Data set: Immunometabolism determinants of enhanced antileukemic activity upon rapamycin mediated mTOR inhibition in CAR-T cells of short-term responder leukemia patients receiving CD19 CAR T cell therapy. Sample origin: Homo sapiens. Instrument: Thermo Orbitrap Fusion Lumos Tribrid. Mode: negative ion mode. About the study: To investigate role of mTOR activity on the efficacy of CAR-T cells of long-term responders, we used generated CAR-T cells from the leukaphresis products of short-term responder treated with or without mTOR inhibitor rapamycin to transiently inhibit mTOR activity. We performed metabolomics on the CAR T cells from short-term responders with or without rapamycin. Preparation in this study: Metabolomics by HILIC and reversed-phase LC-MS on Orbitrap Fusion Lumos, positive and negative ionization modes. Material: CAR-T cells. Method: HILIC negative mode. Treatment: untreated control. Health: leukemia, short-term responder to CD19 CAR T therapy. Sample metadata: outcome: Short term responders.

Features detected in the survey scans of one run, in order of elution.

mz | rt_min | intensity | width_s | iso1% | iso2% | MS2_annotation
134.8947 | 1.74 | 6.2e5 | 10 | - | - |
242.1762 | 1.85 | 1.8e7 | 6 | 14 | 1 |
134.8947 | 1.89 | 6.6e5 | 8 | - | - |
155.0018 | 1.92 | 1.8e6 | 25 | - | - |
132.0762 | 1.97 | 2.7e6 | 8 | - | - |
228.1605 | 1.99 | 3.3e6 | 7 | 13 | - |
102.0098 | 2.04 | 8.5e5 | 7 | 5 | - |
159.9392 | 2.05 | 1.1e6 | 25 | - | - |
129.0557 | 2.06 | 1.2e6 | 18 | - | - |
297.1343 | 2.07 | 2.2e6 | 11 | 15 | 2 | C15H21O6-
158.9391 | 2.12 | 9.2e6 | 18 | - | - |
129.0557 | 2.13 | 1.2e6 | 5 | - | - |
117.9287 | 2.13 | 1.1e6 | 6 | - | - |
155.0018 | 2.14 | 1.8e6 | 6 | - | - |
133.9918 | 2.17 | 6.6e5 | 9 | - | - |
158.9391 | 2.20 | 9.5e6 | 5 | - | - |
117.9287 | 2.20 | 1.1e6 | 5 | - | - |
214.1448 | 2.24 | 6.2e5 | 9 | 13 | - | C11H20NO3-
155.0018 | 2.29 | 1.8e6 | 5 | - | - |
158.9391 | 2.34 | 9.6e6 | 15 | - | - |
117.9287 | 2.34 | 1.1e6 | 3 | - | - |
119.0170 | 2.35 | 1.1e6 | 90 | - | - |
85.0044 | 2.39 | 1.1e6 | 14 | - | - | C2HN2O2-
155.0018 | 2.40 | 1.9e6 | 15 | - | - |
117.9287 | 2.40 | 1.1e6 | 4 | - | - |
159.9392 | 2.41 | 1.1e6 | 26 | - | - |
121.0295 | 2.44 | 8.5e5 | 49 | - | - |
85.0044 | 2.51 | 9.6e5 | 18 | - | - | C2HN2O2-
111.0201 | 2.55 | 3.4e6 | 7 | 4 | - |
75.0088 | 2.63 | 7.9e5 | 58 | - | - |
155.0018 | 2.65 | 1.7e6 | 39 | - | - |
168.0666 | 2.68 | 9.6e5 | 17 | - | - | pyridoxine, C8H11NO3 [M-H]-
158.9391 | 2.69 | 9.4e6 | 10 | - | - |
129.0557 | 2.72 | 3.0e6 | 20 | 7 | - |
102.0098 | 2.81 | 1.3e6 | 2 | - | - |
85.0044 | 2.81 | 1.2e6 | 71 | - | - | C2HN2O2-
93.0095 | 2.81 | 6.4e5 | 2 | - | - |
119.9761 | 2.83 | 2.1e6 | 17 | 2 | - |
87.0088 | 2.83 | 6.2e5 | 8 | - | - | C3H3O3-
158.9391 | 2.86 | 9.7e6 | 15 | - | - |
165.0193 | 2.86 | 6.1e5 | 42 | 11 | - |
112.9857 | 2.87 | 1.2e7 | 65 | - | - | C2F3O2-
123.9021 | 2.87 | 6.1e5 | 38 | - | - |
87.0088 | 2.88 | 7.5e5 | 3 | 6 | - | C3H3O3-
117.9287 | 2.93 | 1.2e6 | 57 | - | - |
119.0350 | 2.95 | 1.1e6 | 366 | - | - |
73.0295 | 2.97 | 8.0e5 | 9 | - | - |
122.9758 | 3.01 | 6.2e5 | 14 | - | - | C2H3O4S-
73.0295 | 3.03 | 8.0e5 | 17 | - | - |
115.0401 | 3.04 | 6.8e5 | 36 | - | - |
80.9168 | 3.05 | 5.2e6 | 6 | - | - |
78.9189 | 3.08 | 4.7e6 | 5 | - | - |
158.9391 | 3.12 | 8.7e6 | 4 | - | - |
80.9168 | 3.16 | 8.4e6 | 6 | - | - |
78.9189 | 3.17 | 7.8e6 | 8 | - | - |
122.9758 | 3.18 | 1.1e6 | 11 | - | - | C2H3O4S-
80.9169 | 3.21 | 8.6e6 | 3 | - | - |
80.9168 | 3.23 | 9.4e6 | 5 | - | - |
78.9189 | 3.23 | 8.5e6 | 6 | - | - |
158.9391 | 3.26 | 8.5e6 | 7 | - | - |
80.9168 | 3.30 | 8.3e6 | 5 | - | - |
78.9189 | 3.30 | 7.5e6 | 3 | - | - |
158.9391 | 3.32 | 8.6e6 | 3 | - | - |
155.0018 | 3.32 | 1.4e6 | 8 | - | - |
141.0169 | 3.34 | 1.4e6 | 4 | - | - | C4H6NaO4-
353.0490 | 3.35 | 2.8e6 | 23 | - | - |
80.9169 | 3.36 | 4.3e6 | 4 | - | - |
92.0587 | 3.37 | 1.2e6 | 25 | - | - |
158.9391 | 3.38 | 9.0e6 | 6 | - | - |
122.9758 | 3.39 | 2.2e6 | 12 | - | - | C2H3O4S-
129.0557 | 3.39 | 1.3e6 | 3 | - | - |
87.0088 | 3.40 | 1.1e6 | 61 | - | - | C3H3O3-
129.0558 | 3.43 | 1.3e6 | 4 | - | - |
155.0018 | 3.45 | 1.5e6 | 8 | - | - |
113.0244 | 3.45 | 1.4e6 | 56 | - | - |
213.0171 | 3.45 | 6.0e5 | 60 | - | - |
122.9758 | 3.46 | 2.8e6 | 4 | - | - | C2H3O4S-
155.0018 | 3.48 | 1.5e6 | 3 | - | - |
73.0295 | 3.48 | 7.9e5 | 13 | 4 | - |
131.0350 | 3.49 | 8.0e5 | 59 | - | - |
141.0169 | 3.50 | 1.5e6 | 52 | - | - | C4H6NaO4-
117.9287 | 3.51 | 1.0e6 | 117 | - | - |
158.9391 | 3.52 | 8.7e6 | 12 | - | - |
155.0018 | 3.52 | 1.5e6 | 12 | - | - |
73.0295 | 3.52 | 8.3e5 | 42 | - | - |
119.0170 | 3.70 | 9.3e5 | 30 | - | - |
158.9391 | 3.76 | 8.8e6 | 21 | - | - |
333.0029 | 3.79 | 6.6e5 | 53 | - | - |
119.0170 | 3.80 | 8.9e5 | 14 | - | - |
92.0587 | 3.83 | 2.0e6 | 47 | 7 | - |
112.9857 | 3.84 | 1.2e7 | 67 | - | - | C2F3O2-
164.0434 | 3.84 | 1.2e7 | 67 | 9 | - |
122.0840 | 3.98 | 2.7e6 | 6 | - | - |
129.0557 | 3.98 | 1.6e6 | 32 | - | - |
119.0170 | 4.04 | 8.7e5 | 8 | - | - |
158.9391 | 4.10 | 8.2e6 | 18 | - | - |
129.0557 | 4.11 | 1.7e6 | 10 | - | - |
94.9808 | 4.15 | 7.7e5 | 68 | - | - | CH3O3S-
122.0840 | 4.16 | 4.9e6 | 10 | - | - |
159.9393 | 4.17 | 1.2e6 | 98 | - | - |
122.9758 | 4.18 | 7.4e6 | 38 | - | - | C2H3O4S-
122.0840 | 4.20 | 5.1e6 | 2 | - | - |
129.0557 | 4.20 | 1.7e6 | 2 | - | - |
129.0557 | 4.23 | 1.8e6 | 4 | - | - |
159.9392 | 4.23 | 1.2e6 | 6 | - | - |
155.0018 | 4.24 | 1.4e6 | 6 | - | - |
94.9808 | 4.26 | 7.9e5 | 6 | - | - | CH3O3S-
122.0841 | 4.28 | 5.3e6 | 3 | - | - |
129.0557 | 4.29 | 1.7e6 | 8 | - | - |
155.0018 | 4.30 | 1.4e6 | 5 | - | - |
160.9356 | 4.32 | 1.4e6 | 59 | - | - |
159.9392 | 4.32 | 1.3e6 | 56 | - | - |
122.0840 | 4.38 | 5.6e6 | 4 | - | - |
141.0169 | 4.39 | 1.4e6 | 51 | - | - |
122.0841 | 4.43 | 5.9e6 | 3 | - | - |
155.0018 | 4.46 | 1.4e6 | 11 | - | - |
122.0841 | 4.48 | 5.3e6 | 2 | - | - |
119.0170 | 4.49 | 9.2e5 | 36 | - | - |
122.0841 | 4.53 | 5.5e6 | 2 | - | - |
158.9391 | 4.58 | 7.5e6 | 16 | - | - |
122.0841 | 4.59 | 5.2e6 | 4 | - | - |
155.0018 | 4.64 | 1.5e6 | 10 | - | - |
116.9286 | 4.65 | 6.2e6 | 3 | - | - |
122.0841 | 4.75 | 5.1e6 | 3 | - | - |
155.0018 | 4.76 | 1.4e6 | 2 | - | - |
122.9758 | 4.83 | 1.0e7 | 2 | - | - | C2H3O4S-
116.9286 | 4.83 | 5.7e6 | 2 | - | - |
119.0170 | 4.85 | 8.7e5 | 7 | - | - |
122.0841 | 4.86 | 5.2e6 | 3 | - | - |
119.0170 | 4.91 | 8.0e5 | 18 | - | - |
181.0718 | 5.00 | 7.6e5 | 15 | - | - | C6H13O6-
122.0841 | 5.06 | 5.7e6 | 3 | - | - |
178.0510 | 5.14 | 1.7e6 | 37 | - | - | 4-Acetamidobenzoic acid, C9H9NO3 [M-H]-
119.0170 | 5.23 | 6.7e5 | 7 | - | - |
750.5446 | 5.29 | 9.1e5 | 20 | 45 | 19 | C43H78NO7P [M-H]-
124.9715 | 5.30 | 6.7e5 | 72 | - | - |
85.0044 | 5.35 | 1.3e6 | 63 | 2 | - | C2HN2O2-
122.9757 | 5.36 | 1.4e7 | 97 | - | - | C2H3O4S-
243.0622 | 5.36 | 2.5e6 | 16 | 9 | - |
94.9808 | 5.36 | 1.0e6 | 175 | - | - | CH3O3S-
102.0098 | 5.36 | 9.1e5 | 5 | 6 | - |
87.0088 | 5.37 | 6.9e5 | 10 | - | - | C3H3O3-
112.0517 | 5.41 | 8.6e5 | 20 | 4 | - |
748.5292 | 5.43 | 6.5e5 | 27 | - | - | C43H76NO7P [M-H]-
79.9574 | 5.44 | 7.9e5 | 153 | - | - |
87.0088 | 5.47 | 7.4e5 | 7 | - | - | C3H3O3-
722.5142 | 5.49 | 1.1e6 | 16 | 50 | 15 | C41H74NO7P [M-H]-
122.0841 | 5.50 | 1.0e7 | 45 | 6 | - |
87.0088 | 5.52 | 6.9e5 | 3 | - | - | C3H3O3-
135.0312 | 5.66 | 1.0e7 | 16 | 6 | - | C5H3N4O-
112.9857 | 5.75 | 1.0e7 | 3 | - | - | C2F3O2-
119.0170 | 5.77 | 6.3e5 | 28 | - | - |
766.5403 | 5.87 | 1.5e6 | 15 | 48 | - |
119.0170 | 5.92 | 6.9e5 | 9 | - | - |
85.0044 | 5.97 | 8.6e5 | 12 | - | - | C2HN2O2-
700.5298 | 5.97 | 6.6e5 | 18 | 42 | - | C39H76NO7P [M-H]-
792.5757 | 5.97 | 6.5e5 | 13 | 49 | - |
140.9863 | 6.05 | 6.2e5 | 109 | - | - | C2H5O5S-
112.9857 | 6.10 | 1.1e7 | 51 | - | - | C2F3O2-
158.9391 | 6.14 | 5.6e6 | 89 | - | - |
119.0170 | 6.17 | 8.6e5 | 16 | - | - |
85.0044 | 6.18 | 1.0e6 | 18 | - | - | C2HN2O2-
102.0098 | 6.18 | 7.1e5 | 8 | - | - |
87.0088 | 6.20 | 4.3e6 | 6 | - | - | C3H3O3-
119.0170 | 6.27 | 8.6e5 | 13 | - | - |
744.5556 | 6.35 | 1.7e6 | 20 | - | - |
87.0088 | 6.37 | 6.5e6 | 11 | - | - | C3H3O3-
742.5403 | 6.38 | 1.2e6 | 22 | - | - |
745.5593 | 6.38 | 7.9e5 | 20 | 27 | - |
87.0088 | 6.44 | 7.2e6 | 7 | - | - | C3H3O3-
87.0088 | 6.51 | 7.4e6 | 19 | 4 | 1 | C3H3O3-
716.5246 | 6.60 | 1.1e6 | 20 | - | - | PE 34:1, C39H76NO8P [M-H]-
155.0018 | 6.76 | 1.5e6 | 86 | - | - |
87.0088 | 6.78 | 5.7e6 | 3 | - | - | C3H3O3-
293.1758 | 6.87 | 3.4e6 | 337 | - | - | C17H25O4-
236.1055 | 6.88 | 7.4e5 | 337 | 14 | - |
221.1547 | 6.88 | 6.4e5 | 338 | - | - | C14H21O2-
87.0089 | 6.89 | 5.3e6 | 3 | - | - | C3H3O3-
112.9856 | 6.94 | 9.7e6 | 31 | - | - | C2F3O2-
87.0089 | 6.94 | 5.2e6 | 3 | - | - | C3H3O3-
119.0170 | 6.95 | 1.2e6 | 105 | 4 | 4 |
141.0171 | 6.96 | 1.6e6 | 64 | 5 | - |
87.0088 | 7.04 | 4.8e6 | 20 | - | - | C3H3O3-
73.0295 | 7.07 | 9.0e5 | 268 | 5 | - |
159.0299 | 7.20 | 7.8e5 | 59 | - | - |
117.0193 | 7.23 | 9.7e5 | 62 | 6 | - |
99.0088 | 7.28 | 8.6e5 | 62 | - | - | C4H3O3-
240.9697 | 7.30 | 7.2e5 | 27 | 6 | - |
234.9758 | 7.36 | 1.1e6 | 33 | - | - |
87.0088 | 7.37 | 3.2e6 | 5 | - | - | C3H3O3-
217.0030 | 7.38 | 1.8e6 | 43 | 7 | 1 |
87.0088 | 7.48 | 2.4e6 | 3 | - | - | C3H3O3-
112.9856 | 7.60 | 5.5e6 | 12 | - | - | C2F3O2-
157.0367 | 7.64 | 3.1e6 | 8 | 5 | 1 | Allantoin, C4H6N4O3 [M-H]-
141.0170 | 7.72 | 1.1e6 | 17 | - | - |
112.9856 | 7.88 | 4.6e6 | 23 | - | - | C2F3O2-
151.0262 | 8.03 | 1.8e6 | 6 | 5 | - |
193.0700 | 8.05 | 6.0e5 | 5 | 8 | - |
761.5818 | 8.06 | 2.7e6 | 3 | 45 | 11 |
141.0170 | 8.11 | 7.8e5 | 9 | - | - |
141.0169 | 8.18 | 8.3e5 | 26 | - | - |
124.9914 | 8.25 | 4.8e6 | 9 | 2 | 5 |
112.9856 | 8.28 | 4.0e6 | 18 | - | - | C2F3O2-
166.0179 | 8.37 | 6.3e5 | 9 | 5 | 5 | C4H8NO4S-
116.9286 | 8.38 | 1.8e6 | 4 | - | - |
158.9391 | 8.53 | 1.8e6 | 10 | - | - |
197.8080 | 8.55 | 2.0e6 | 3 | 2 | 43 |
152.0023 | 8.55 | 1.8e6 | 5 | 3 | 4 | C3H6NO4S-
195.8110 | 8.55 | 1.7e6 | 3 | - | - |
263.9498 | 8.55 | 1.1e6 | 3 | 10 | 33 |
190.0544 | 8.55 | 8.3e5 | 3 | 5 | 4 | N-acetyl-dl-methionine, C7H13NO3S [M-H]-
134.8947 | 8.56 | 1.0e7 | 4 | - | - |
267.0734 | 8.56 | 4.3e6 | 4 | 11 | 1 |
136.8918 | 8.56 | 3.5e6 | 4 | - | - |
135.8948 | 8.56 | 1.2e6 | 4 | 6 | 31 |
303.0502 | 8.56 | 1.0e6 | 3 | 11 | 29 |
153.8686 | 8.56 | 8.1e5 | 3 | - | - |
255.8223 | 8.57 | 1.1e6 | 4 | - | - |
257.8192 | 8.57 | 1.0e6 | 4 | - | - |
158.9101 | 8.67 | 6.1e5 | 4 | - | - |
70.9461 | 8.74 | 8.1e5 | 21 | - | - |
72.9431 | 8.74 | 7.1e5 | 20 | - | - |
134.8655 | 8.76 | 8.7e5 | 7 | - | - |
132.8680 | 8.76 | 8.1e5 | 8 | - | - |
75.0088 | 8.78 | 7.6e5 | 72 | 2 | - |
156.9124 | 8.81 | 1.7e6 | 21 | 2 | 78 |
158.9391 | 8.81 | 1.4e6 | 7 | - | - |
134.8947 | 8.84 | 9.5e6 | 4 | - | - |
136.8918 | 8.84 | 3.4e6 | 4 | - | - |
257.8192 | 8.84 | 1.5e6 | 5 | - | - |
255.8222 | 8.85 | 1.5e6 | 5 | - | - |
92.9280 | 8.87 | 1.0e6 | 17 | - | - |
94.9251 | 8.87 | 6.9e5 | 17 | - | - |
134.8947 | 8.88 | 1.3e7 | 5 | - | - |
136.8917 | 8.88 | 4.6e6 | 5 | - | - |
135.8948 | 8.88 | 1.5e6 | 17 | - | - |
132.9003 | 8.88 | 6.7e5 | 17 | - | - |
153.8687 | 8.89 | 1.5e6 | 10 | - | - |
197.8080 | 8.90 | 3.2e6 | 14 | - | - |
195.8110 | 8.90 | 2.6e6 | 14 | 3 | 1 |
199.8050 | 8.90 | 1.5e6 | 14 | 2 | 21 |
223.0290 | 8.90 | 9.0e5 | 8 | 4 | 98 |
155.8658 | 8.93 | 9.9e5 | 10 | - | - |
187.0420 | 9.02 | 2.0e6 | 5 | 6 | 1 |
89.0243 | 9.03 | 7.5e7 | 5 | 0 | 1 | C3H5O3-
90.0275 | 9.03 | 3.0e6 | 5 | 1 | 1 |
243.9681 | 9.03 | 1.4e6 | 6 | 8 | 3 |
134.8947 | 9.10 | 5.6e6 | 2 | - | - |
116.9286 | 9.12 | 2.4e6 | 3 | - | - |
131.0350 | 9.15 | 6.9e5 | 4 | 5 | - |
215.0327 | 9.18 | 4.3e6 | 9 | 7 | 32 |
103.0037 | 9.21 | 2.2e6 | 7 | 3 | - | C3H3O4-
218.1033 | 9.22 | 1.4e6 | 4 | 9 | 1 | pantothenic acid, C9H17NO5 [M-H]-
89.0245 | 9.23 | 8.7e6 | 3 | - | - | C3H5O3-
89.0244 | 9.25 | 1.2e7 | 2 | - | - | C3H5O3-
134.8948 | 9.27 | 1.1e6 | 3 | - | - |
89.0244 | 9.29 | 1.3e7 | 7 | - | - | C3H5O3-
112.9856 | 9.32 | 2.7e6 | 4 | - | - | C2F3O2-
171.0663 | 9.32 | 7.0e5 | 4 | 8 | - | C8H11O4-
141.0169 | 9.36 | 1.2e6 | 9 | - | - |
89.0245 | 9.38 | 1.0e7 | 2 | - | - | C3H5O3-
116.9286 | 9.38 | 2.3e6 | 2 | - | - |
112.9856 | 9.39 | 3.1e6 | 8 | - | - | C2F3O2-
141.0169 | 9.40 | 1.2e6 | 2 | - | - |
208.9345 | 9.41 | 1.7e6 | 34 | - | - |
286.9120 | 9.41 | 8.9e5 | 18 | - | - |
116.9286 | 9.41 | 2.4e6 | 3 | - | - |
89.0244 | 9.42 | 9.4e6 | 3 | - | - | C3H5O3-
232.9247 | 9.42 | 7.4e5 | 18 | - | - |
141.0169 | 9.44 | 1.3e6 | 3 | - | - |
210.9314 | 9.45 | 8.1e5 | 34 | - | - |
89.0245 | 9.46 | 8.1e6 | 2 | - | - | C3H5O3-
116.9286 | 9.46 | 2.5e6 | 2 | - | - |
182.9886 | 9.46 | 1.1e6 | 65 | - | - | C3HF6O2-
112.9856 | 9.49 | 3.0e6 | 5 | - | - | C2F3O2-
141.0169 | 9.50 | 1.4e6 | 5 | - | - |
89.0244 | 9.55 | 5.0e6 | 8 | - | - | C3H5O3-
116.9286 | 9.56 | 2.7e6 | 3 | - | - |
134.8948 | 9.56 | 9.3e5 | 3 | - | - |
156.9123 | 9.58 | 7.2e5 | 3 | - | - |
148.0485 | 9.60 | 8.7e5 | 3 | - | - |
223.0394 | 9.60 | 7.7e5 | 14 | 6 | - | C6H11N2O5S-
287.9942 | 9.61 | 4.3e6 | 12 | - | - |
164.0719 | 9.62 | 8.2e5 | 8 | - | - |
156.9124 | 9.62 | 7.4e5 | 16 | - | - |
134.8947 | 9.63 | 2.6e6 | 5 | - | - |
136.8918 | 9.63 | 8.7e5 | 6 | - | - |
165.0750 | 9.65 | 3.3e7 | 8 | 9 | - |
148.0486 | 9.65 | 1.1e6 | 6 | 9 | - |
194.9059 | 9.65 | 7.5e5 | 20 | - | - |
89.0245 | 9.67 | 3.7e6 | 3 | - | - | C3H5O3-
112.9856 | 9.67 | 3.2e6 | 20 | 2 | - | C2F3O2-
247.0781 | 9.67 | 1.0e6 | 10 | 9 | - |
288.9957 | 9.67 | 6.3e5 | 11 | 14 | - |
119.0350 | 9.68 | 7.9e5 | 39 | - | - |
134.8949 | 9.71 | 9.4e5 | 3 | - | - |
130.0874 | 9.73 | 1.2e6 | 7 | 7 | - | C6H12NO2-
217.0030 | 9.76 | 6.8e5 | 28 | - | - |
116.9286 | 9.77 | 3.1e6 | 16 | - | - |
267.0656 | 9.79 | 3.3e6 | 7 | 8 | 4 | C8H15N2O6S-
172.9579 | 9.82 | 6.5e5 | 11 | - | - |
263.0972 | 9.85 | 6.0e5 | 3 | 12 | - | C12H15N4OS-
142.9753 | 9.89 | 7.5e6 | 6 | 3 | 8 |
156.9908 | 9.90 | 1.3e8 | 5 | 4 | 8 |
352.9449 | 9.90 | 1.0e7 | 5 | 8 | 21 |
254.9679 | 9.90 | 4.7e6 | 5 | 7 | 14 |
450.9221 | 9.90 | 4.6e6 | 5 | 10 | 26 |
548.8995 | 9.90 | 1.4e6 | 5 | 15 | 38 |
338.9294 | 9.90 | 1.1e6 | 5 | 8 | 21 |
646.8771 | 9.90 | 6.2e5 | 5 | 16 | 44 |
181.0718 | 9.98 | 3.9e6 | 4 | 7 | 1 | C6H14O6 [M-H]-
141.0170 | 10.06 | 1.7e6 | 9 | - | - |
141.0170 | 10.10 | 1.7e6 | 7 | - | - |
75.0088 | 10.15 | 6.2e5 | 25 | 3 | - |
85.0044 | 10.17 | 6.1e5 | 15 | - | - | C2HN2O2-
116.9286 | 10.21 | 1.4e6 | 16 | - | - |
172.9579 | 10.21 | 1.2e6 | 23 | - | - |
141.0170 | 10.22 | 1.7e6 | 3 | - | - |
112.9856 | 10.23 | 3.1e6 | 27 | - | - | C2F3O2-
98.9720 | 10.23 | 6.9e5 | 24 | - | - |
208.9346 | 10.24 | 6.1e5 | 17 | - | - |
251.0707 | 10.27 | 3.5e6 | 13 | 9 | 4 | C8H15N2O5S-
141.0169 | 10.29 | 2.0e6 | 5 | - | - |
215.0327 | 10.31 | 6.4e6 | 6 | 7 | 34 |
134.8947 | 10.31 | 9.4e5 | 2 | - | - |
89.0245 | 10.31 | 2.2e6 | 3 | - | - | C3H5O3-
116.9286 | 10.31 | 1.4e6 | 3 | - | - |
217.0030 | 10.34 | 9.7e5 | 24 | 6 | - |
242.0518 | 10.38 | 1.3e6 | 6 | 6 | 2 | C6H12NO9-
274.0867 | 10.38 | 9.7e5 | 4 | 10 | 5 | C10H16N3O4S-
287.9942 | 10.40 | 2.6e6 | 18 | 14 | 2 |
304.1854 | 10.40 | 1.4e6 | 3 | 11 | - |
101.0244 | 10.40 | 7.0e5 | 7 | - | - | C4H5O3-
124.1219 | 10.41 | 8.6e6 | 5 | 5 | - |
119.0170 | 10.41 | 1.2e6 | 3 | 3 | - |
113.0244 | 10.41 | 7.3e5 | 6 | 5 | - |
221.0307 | 10.41 | 6.6e5 | 2 | - | - |
206.1249 | 10.42 | 5.6e6 | 3 | 8 | - |
370.1312 | 10.42 | 1.4e6 | 4 | 12 | - |
288.1281 | 10.42 | 1.2e6 | 4 | - | - |
179.0561 | 10.43 | 2.3e6 | 4 | 7 | - |
452.1346 | 10.43 | 1.0e6 | 4 | 15 | - |
534.1377 | 10.43 | 6.4e5 | 3 | - | - |
119.0350 | 10.44 | 1.3e6 | 11 | - | - |
141.0091 | 10.45 | 2.8e6 | 8 | - | - |
141.0043 | 10.45 | 9.9e5 | 3 | - | - |
141.0307 | 10.45 | 7.5e5 | 8 | - | - |
156.9123 | 10.45 | 6.8e5 | 35 | - | - |
141.0053 | 10.46 | 1.0e6 | 5 | - | - |
127.0013 | 10.47 | 1.8e7 | 8 | 4 | - |
291.0075 | 10.47 | 8.5e6 | 6 | - | - |
141.0233 | 10.47 | 4.9e6 | 8 | - | - |
141.0290 | 10.47 | 1.6e6 | 4 | - | - |
305.0438 | 10.47 | 1.4e6 | 6 | - | - |
223.0329 | 10.47 | 8.6e5 | 7 | - | - |
455.0139 | 10.48 | 3.6e6 | 6 | 13 | - |
209.0043 | 10.48 | 3.2e6 | 6 | 6 | - |
537.0169 | 10.48 | 2.3e6 | 6 | 16 | - |
619.0206 | 10.48 | 1.3e6 | 6 | - | - |
701.0236 | 10.48 | 7.1e5 | 6 | 21 | - |
373.0106 | 10.49 | 7.1e6 | 6 | 11 | 3 |
141.0168 | 10.50 | 6.8e8 | 8 | 4 | 1 |
305.0230 | 10.50 | 2.1e8 | 6 | 9 | 2 |
387.0261 | 10.50 | 1.6e8 | 6 | 11 | 2 |
223.0199 | 10.50 | 1.1e8 | 7 | 7 | 1 |
469.0292 | 10.50 | 8.5e7 | 6 | 13 | 3 |
551.0323 | 10.50 | 4.8e7 | 6 | 15 | 4 |
633.0361 | 10.50 | 2.3e7 | 6 | 18 | 4 |
715.0392 | 10.50 | 1.2e7 | 5 | 20 | 5 |
797.0424 | 10.50 | 4.0e6 | 5 | 18 | 7 |
292.0110 | 10.50 | 7.6e5 | 6 | 28 | - |
124.0017 | 10.51 | 1.1e6 | 7 | - | - |
370.0166 | 10.56 | 2.2e6 | 3 | 8 | 3 |
288.0136 | 10.56 | 1.8e6 | 3 | 6 | 4 |
452.0200 | 10.56 | 1.4e6 | 5 | 12 | - |
534.0232 | 10.56 | 8.9e5 | 4 | 13 | - |
206.0104 | 10.57 | 6.6e6 | 4 | 5 | 4 |
79.9574 | 10.57 | 1.8e6 | 3 | - | - |
124.0074 | 10.58 | 3.2e7 | 4 | 2 | 4 | C2H7NO3S [M-H]-
271.0040 | 10.58 | 1.4e6 | 4 | - | - |
119.0170 | 10.60 | 1.9e6 | 9 | 3 | 4 |
179.0382 | 10.60 | 1.2e6 | 9 | 5 | - | C6H11O4S-
221.0307 | 10.64 | 3.0e6 | 6 | 3 | 9 |
233.0779 | 10.64 | 6.8e5 | 4 | 9 | - | C8H13N2O6-
87.0088 | 10.64 | 6.8e5 | 8 | 4 | - | C3H3O3-
146.0457 | 10.64 | 6.1e5 | 3 | - | - |
77.0546 | 10.67 | 1.0e6 | 2 | - | - |
307.0325 | 10.68 | 1.0e6 | 7 | 15 | - |
225.0294 | 10.69 | 2.0e6 | 6 | 7 | 2 |
265.0780 | 10.70 | 7.0e6 | 4 | 9 | 2 |
309.0420 | 10.70 | 2.1e6 | 4 | 9 | 2 |
203.0475 | 10.70 | 1.5e6 | 5 | 6 | 1 |
287.0600 | 10.70 | 1.3e6 | 4 | 9 | 2 |
121.0443 | 10.71 | 1.1e8 | 4 | 4 | 1 |
77.0546 | 10.71 | 1.0e7 | 4 | 3 | 1 |
120.0386 | 10.71 | 2.2e6 | 4 | - | - |
102.0276 | 10.71 | 2.0e6 | 4 | 5 | - |
117.0195 | 10.71 | 1.7e6 | 4 | 4 | - | C4H5O4-
272.0690 | 10.72 | 8.9e5 | 4 | 9 | 2 |
128.0353 | 10.73 | 5.3e6 | 7 | 6 | 1 | C5H6NO3-
